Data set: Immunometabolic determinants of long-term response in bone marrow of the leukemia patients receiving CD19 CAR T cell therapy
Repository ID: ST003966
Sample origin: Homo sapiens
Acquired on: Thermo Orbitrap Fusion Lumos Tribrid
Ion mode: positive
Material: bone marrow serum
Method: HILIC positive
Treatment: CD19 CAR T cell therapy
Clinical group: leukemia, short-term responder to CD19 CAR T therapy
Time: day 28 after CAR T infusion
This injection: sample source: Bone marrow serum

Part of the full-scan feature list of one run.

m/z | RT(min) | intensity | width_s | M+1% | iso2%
124.9998 | 8.46 | 4.3e5 | 2 | - | -
537.1942 | 8.46 | 3.1e5 | 2 | - | -
98.9842 | 8.46 | 2.8e5 | 3 | - | -
226.0841 | 8.46 | 2.5e5 | 3 | - | -
184.0733 | 8.47 | 1.1e6 | 3 | - | -
293.1458 | 8.47 | 7.8e5 | 3 | - | -
336.0875 | 8.47 | 4.8e5 | 2 | - | -
79.0416 | 8.47 | 4.0e5 | 4 | - | -
85.0284 | 8.47 | 3.3e5 | 4 | - | -
107.0604 | 8.47 | 2.1e5 | 4 | - | -
205.1296 | 8.47 | 1.9e5 | 3 | - | -
152.0318 | 8.48 | 1.9e6 | 6 | 7 | -
102.0549 | 8.48 | 1.3e6 | 3 | - | -
331.0925 | 8.48 | 6.1e5 | 7 | - | -
178.2888 | 8.48 | 3.4e5 | 4 | - | -
171.0764 | 8.48 | 3.0e5 | 6 | - | -
477.1615 | 8.48 | 2.2e5 | 5 | - | -
85.0414 | 8.48 | 2.0e5 | 4 | - | -
170.0553 | 8.48 | 1.9e5 | 6 | - | -
475.2273 | 8.49 | 2.4e5 | 4 | - | -
315.1276 | 8.50 | 1.6e6 | 6 | 13 | -
185.0324 | 8.50 | 4.3e5 | 7 | - | -
84.0458 | 8.50 | 4.3e5 | 5 | - | -
337.1095 | 8.51 | 1.6e6 | 7 | 13 | -
126.1365 | 8.51 | 1.3e6 | 6 | - | -
74.0964 | 8.51 | 9.5e5 | 5 | - | -
147.0921 | 8.51 | 2.2e5 | 5 | - | -
302.1601 | 8.52 | 7.9e5 | 2 | - | -
527.1422 | 8.52 | 7.6e5 | 5 | 17 | -
173.0921 | 8.52 | 6.7e5 | 3 | - | -
302.0872 | 8.52 | 4.8e5 | 2 | - | -
353.0744 | 8.52 | 3.2e5 | 8 | - | -
207.0142 | 8.52 | 2.3e5 | 10 | - | -
371.0470 | 8.52 | 2.1e5 | 6 | - | -
295.1289 | 8.52 | 1.8e5 | 2 | - | -
175.0826 | 8.53 | 1.2e6 | 2 | - | -
104.9923 | 8.53 | 8.9e5 | 2 | - | -
80.1310 | 8.53 | 8.5e5 | 2 | - | -
132.0654 | 8.53 | 4.7e5 | 3 | - | -
127.0867 | 8.53 | 3.3e5 | 3 | - | -
234.0826 | 8.53 | 3.2e5 | 3 | - | -
84.0808 | 8.53 | 3.0e5 | 4 | - | -
197.0645 | 8.53 | 2.6e5 | 2 | - | -
114.0550 | 8.53 | 2.3e5 | 3 | - | -
157.1699 | 8.53 | 1.8e5 | 13 | - | -
88.0393 | 8.54 | 2.9e5 | 8 | - | -
511.1739 | 8.54 | 2.0e5 | 3 | - | -
83.0604 | 8.55 | 9.7e5 | 12 | 6 | -
106.0499 | 8.56 | 2.2e6 | 5 | 5 | -
74.0964 | 8.56 | 1.2e6 | 3 | - | -
150.0137 | 8.56 | 8.5e5 | 4 | - | -
106.0862 | 8.56 | 8.3e5 | 3 | - | -
318.0649 | 8.56 | 4.7e5 | 3 | - | -
200.9770 | 8.56 | 1.9e5 | 2 | - | -
202.1802 | 8.56 | 1.9e5 | 64 | - | -
104.9923 | 8.57 | 1.1e6 | 3 | - | -
125.1073 | 8.57 | 8.1e5 | 5 | - | -
126.1365 | 8.58 | 1.3e6 | 3 | - | -
118.1226 | 8.58 | 3.7e5 | 17 | - | -
150.0761 | 8.58 | 3.0e5 | 4 | - | -
302.1600 | 8.59 | 7.9e5 | 3 | - | -
124.0869 | 8.59 | 6.2e5 | 23 | - | -
251.1003 | 8.59 | 1.9e5 | 9 | - | -
140.0019 | 8.60 | 9.6e5 | 13 | - | -
126.1365 | 8.61 | 1.3e6 | 6 | 8 | -
106.0863 | 8.61 | 9.0e5 | 7 | - | -
203.0526 | 8.61 | 7.4e5 | 3 | - | -
345.0756 | 8.61 | 7.2e5 | 4 | 11 | -
279.1011 | 8.61 | 3.1e5 | 3 | - | -
323.0940 | 8.61 | 2.8e5 | 3 | - | -
499.1109 | 8.61 | 2.4e5 | 2 | - | -
334.1861 | 8.61 | 2.0e5 | 3 | - | -
331.0602 | 8.62 | 1.2e6 | 3 | 9 | -
116.0342 | 8.62 | 6.7e5 | 3 | - | -
303.0614 | 8.62 | 2.9e5 | 3 | - | -
485.0951 | 8.62 | 2.1e5 | 3 | - | -
519.1406 | 8.62 | 1.9e5 | 3 | - | -
74.0236 | 8.62 | 1.9e5 | 4 | - | -
309.0785 | 8.62 | 1.8e5 | 3 | - | -
332.0953 | 8.63 | 8.2e5 | 4 | 12 | -
354.0772 | 8.63 | 3.4e5 | 4 | - | -
274.0922 | 8.63 | 3.0e5 | 4 | - | -
385.1289 | 8.63 | 2.5e5 | 4 | - | -
87.0553 | 8.64 | 1.4e6 | 3 | - | -
104.9923 | 8.64 | 1.1e6 | 6 | - | -
213.9757 | 8.64 | 1.0e6 | 3 | - | -
310.1136 | 8.64 | 4.0e5 | 4 | - | -
245.0633 | 8.64 | 2.2e5 | 2 | - | -
199.0689 | 8.64 | 1.9e5 | 3 | - | -
191.9938 | 8.64 | 1.8e5 | 2 | - | -
177.0870 | 8.65 | 1.9e6 | 3 | 8 | -
170.0118 | 8.65 | 9.5e5 | 3 | - | -
162.0761 | 8.65 | 5.0e5 | 10 | 9 | -
122.0812 | 8.65 | 3.4e5 | 13 | - | -
300.1081 | 8.66 | 9.1e5 | 2 | 12 | -
216.0633 | 8.66 | 8.3e5 | 2 | - | -
238.0453 | 8.66 | 7.3e5 | 3 | - | -
260.0273 | 8.66 | 4.1e5 | 2 | - | -
389.0714 | 8.66 | 4.0e5 | 3 | - | -
374.1022 | 8.66 | 3.9e5 | 5 | - | -
352.1204 | 8.66 | 1.9e5 | 5 | - | -
116.0706 | 8.67 | 9.5e5 | 4 | - | -
115.0866 | 8.67 | 9.2e5 | 3 | - | -
351.1987 | 8.67 | 8.4e5 | 3 | - | -
177.1000 | 8.67 | 4.4e5 | 3 | - | -
199.0822 | 8.67 | 4.2e5 | 3 | - | -
181.0585 | 8.67 | 2.7e5 | 3 | - | -
134.0812 | 8.67 | 2.3e5 | 3 | - | -
133.0972 | 8.67 | 2.2e5 | 3 | - | -
158.0926 | 8.67 | 1.8e5 | 3 | - | -
160.0735 | 8.67 | 1.8e5 | 3 | - | -
229.1296 | 8.68 | 1.7e6 | 3 | 7 | -
395.1625 | 8.68 | 1.5e6 | 3 | 11 | -
214.0589 | 8.68 | 1.3e6 | 4 | 4 | 9
153.0635 | 8.68 | 1.1e6 | 3 | - | -
417.1446 | 8.68 | 1.1e6 | 3 | 14 | -
70.0651 | 8.68 | 5.9e5 | 3 | - | -
251.1116 | 8.68 | 5.8e5 | 3 | - | -
114.0550 | 8.68 | 3.4e5 | 3 | - | -
150.0638 | 8.68 | 3.3e5 | 3 | - | -
389.1457 | 8.68 | 3.2e5 | 3 | - | -
164.0917 | 8.68 | 3.1e5 | 3 | - | -
131.0816 | 8.68 | 2.5e5 | 3 | - | -
166.0975 | 8.68 | 2.4e5 | 5 | - | -
141.0659 | 8.68 | 1.8e5 | 3 | - | -
622.2913 | 8.69 | 2.7e5 | 2 | - | -
627.2465 | 8.69 | 2.1e5 | 2 | - | -
128.0819 | 8.69 | 1.8e5 | 4 | - | -
264.1192 | 8.70 | 1.2e6 | 2 | - | -
80.1310 | 8.71 | 8.3e5 | 4 | - | -
247.1289 | 8.72 | 1.6e6 | 2 | - | -
269.1109 | 8.72 | 3.6e5 | 3 | - | -
268.9985 | 8.72 | 2.5e5 | 14 | - | -
168.0655 | 8.72 | 2.0e5 | 3 | - | -
261.1084 | 8.73 | 3.1e5 | 4 | - | -
161.0921 | 8.73 | 2.9e5 | 2 | - | -
191.0404 | 8.74 | 8.7e5 | 9 | - | -
106.0862 | 8.75 | 9.9e5 | 5 | - | -
311.1240 | 8.75 | 5.6e5 | 2 | - | -
148.0968 | 8.75 | 5.1e5 | 3 | - | -
262.1287 | 8.75 | 4.9e5 | 2 | - | -
218.1249 | 8.75 | 2.9e5 | 3 | - | -
207.0976 | 8.75 | 2.8e5 | 3 | - | -
333.1057 | 8.75 | 2.0e5 | 3 | - | -
74.0964 | 8.76 | 1.2e6 | 22 | - | -
125.1073 | 8.76 | 8.9e5 | 17 | 9 | -
173.0784 | 8.76 | 5.8e5 | 38 | - | -
300.9603 | 8.76 | 3.0e5 | 3 | - | -
274.0229 | 8.76 | 2.0e5 | 3 | - | -
212.0046 | 8.77 | 3.3e5 | 3 | - | -
384.1151 | 8.77 | 2.9e5 | 2 | - | -
144.9822 | 8.77 | 2.7e5 | 21 | - | -
278.9781 | 8.77 | 2.2e5 | 3 | - | -
104.9923 | 8.78 | 1.6e6 | 8 | - | -
186.9954 | 8.78 | 6.3e5 | 16 | - | -
180.9785 | 8.78 | 3.7e5 | 15 | - | -
267.1340 | 8.78 | 2.5e5 | 5 | - | -
96.0444 | 8.78 | 2.2e5 | 9 | - | -
128.9535 | 8.78 | 1.8e5 | 6 | - | -
124.0869 | 8.79 | 5.7e5 | 2 | - | -
262.9817 | 8.79 | 2.6e5 | 13 | - | -
241.0234 | 8.79 | 2.5e5 | 11 | - | -
420.1115 | 8.79 | 2.5e5 | 3 | - | -
279.6862 | 8.80 | 2.1e5 | 6 | - | -
248.1243 | 8.80 | 1.8e5 | 3 | - | -
106.0862 | 8.81 | 1.1e6 | 4 | 6 | -
189.0871 | 8.81 | 1.0e6 | 2 | - | -
147.0029 | 8.81 | 9.4e5 | 4 | - | -
118.0863 | 8.81 | 8.8e5 | 9 | - | -
486.1970 | 8.81 | 4.3e5 | 2 | - | -
402.9603 | 8.81 | 4.1e5 | 3 | - | -
88.0757 | 8.81 | 2.6e5 | 38 | - | -
266.1730 | 8.81 | 2.1e5 | 13 | - | -
84.0444 | 8.82 | 7.7e5 | 9 | - | -
122.0812 | 8.82 | 5.6e5 | 6 | - | -
271.0166 | 8.82 | 3.3e5 | 3 | - | -
252.0197 | 8.82 | 3.0e5 | 45 | - | -
343.1137 | 8.82 | 2.9e5 | 2 | - | -
126.0913 | 8.82 | 2.8e5 | 89 | - | -
168.9848 | 8.82 | 2.4e5 | 5 | - | -
103.0130 | 8.82 | 2.4e5 | 3 | - | -
228.0198 | 8.82 | 2.2e5 | 39 | - | -
190.9927 | 8.82 | 2.2e5 | 4 | - | -
250.1779 | 8.82 | 1.9e5 | 12 | - | -
220.1081 | 8.82 | 1.9e5 | 4 | - | -
292.9988 | 8.82 | 1.8e5 | 3 | - | -
126.1365 | 8.83 | 1.4e6 | 10 | - | -
296.2423 | 8.83 | 7.7e5 | 3 | - | -
159.1492 | 8.83 | 6.2e5 | 5 | 9 | -
294.1010 | 8.83 | 4.3e5 | 2 | - | -
286.1400 | 8.83 | 2.7e5 | 4 | - | -
125.0710 | 8.83 | 2.6e5 | 20 | - | -
197.9808 | 8.83 | 2.4e5 | 3 | - | -
236.9983 | 8.83 | 2.3e5 | 16 | - | -
288.1919 | 8.83 | 1.8e5 | 3 | - | -
118.0862 | 8.84 | 7.5e5 | 2 | - | -
120.0808 | 8.84 | 2.2e5 | 39 | - | -
124.0869 | 8.85 | 1.2e6 | 4 | - | -
111.0552 | 8.85 | 3.4e5 | 3 | - | -
126.1025 | 8.86 | 8.4e5 | 2 | - | -
